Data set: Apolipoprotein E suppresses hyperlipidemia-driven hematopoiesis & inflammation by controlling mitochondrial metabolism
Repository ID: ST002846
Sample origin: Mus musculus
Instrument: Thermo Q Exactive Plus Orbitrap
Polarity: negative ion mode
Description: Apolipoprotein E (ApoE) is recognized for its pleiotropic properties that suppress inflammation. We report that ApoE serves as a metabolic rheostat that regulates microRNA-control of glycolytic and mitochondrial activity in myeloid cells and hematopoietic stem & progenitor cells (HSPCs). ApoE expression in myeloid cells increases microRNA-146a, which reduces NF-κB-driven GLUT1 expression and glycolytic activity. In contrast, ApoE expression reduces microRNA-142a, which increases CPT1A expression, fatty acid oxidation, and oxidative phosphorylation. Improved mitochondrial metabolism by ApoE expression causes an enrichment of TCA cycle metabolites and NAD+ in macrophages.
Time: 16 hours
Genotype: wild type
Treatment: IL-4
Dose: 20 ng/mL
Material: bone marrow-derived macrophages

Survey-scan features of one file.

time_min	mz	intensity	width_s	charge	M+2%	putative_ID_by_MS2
15.77	89.0248	7.5e6	14	-	-
15.80	61.0181	2.2e6	7	-	-
15.92	61.0180	2.2e6	17	-	-
16.03	96.9697	2.4e6	12	-	-
16.15	89.0248	7.8e6	14	-	-
16.15	88.0408	2.3e6	31	-	-
16.26	60.0172	3.6e6	9	-	-
16.35	96.9697	2.2e6	12	-	-
16.40	89.0248	7.5e6	10	-	-
16.46	60.0172	3.6e6	19	-	-
16.58	96.9698	2.2e6	16	-	-
16.61	61.9883	1.5e6	52	-	-
16.69	89.0248	7.6e6	10	-	-
16.69	60.0171	3.7e6	16	1	-
16.72	88.0407	2.2e6	7	-	-
16.75	89.0248	7.6e6	16	-	-
16.81	89.0248	7.3e6	7	-	-
16.81	88.0408	2.3e6	9	-	-
16.87	60.0172	3.6e6	7	-	-
16.90	96.9697	2.5e6	10	-	-
16.90	128.0355	2.1e6	63	-	-	C5H6NO3-
16.90	61.9883	1.8e6	19	-	-
16.95	60.0172	3.3e6	17	-	-
17.01	60.0171	3.6e6	24	-	-
17.04	89.0248	7.6e6	7	-	-
17.16	61.9883	1.7e6	16	-	-
17.27	89.0248	7.5e6	7	-	-
17.39	60.0172	3.3e6	12	-	-
17.45	119.0173	3.1e6	267	-	-
17.45	241.0308	1.4e6	40	1	35
17.51	60.0171	3.6e6	30	-	-
17.51	96.9698	2.0e6	12	-	-
17.53	89.0248	8.0e6	31	-	-
17.68	61.9883	1.7e6	21	-	-
17.74	88.0408	2.1e6	11	-	-
17.77	128.0356	2.0e6	54	-	-	C5H6NO3-
17.80	96.9698	2.3e6	14	-	-
17.83	61.9883	2.1e6	12	-	-
17.89	60.0172	3.6e6	9	-	-
17.94	89.0248	8.0e6	10	-	-
17.97	61.9883	2.2e6	9	-	-
18.09	88.0408	2.0e6	38	-	-
18.21	96.9698	2.6e6	31	-	-
18.38	89.0248	9.1e6	30	-	-
18.46	60.0171	3.7e6	47	-	-
18.46	61.9883	2.4e6	31	-	-
18.49	96.9697	2.9e6	14	-	-
18.69	61.9883	2.2e6	10	-	-
18.78	60.0172	3.4e6	9	-	-
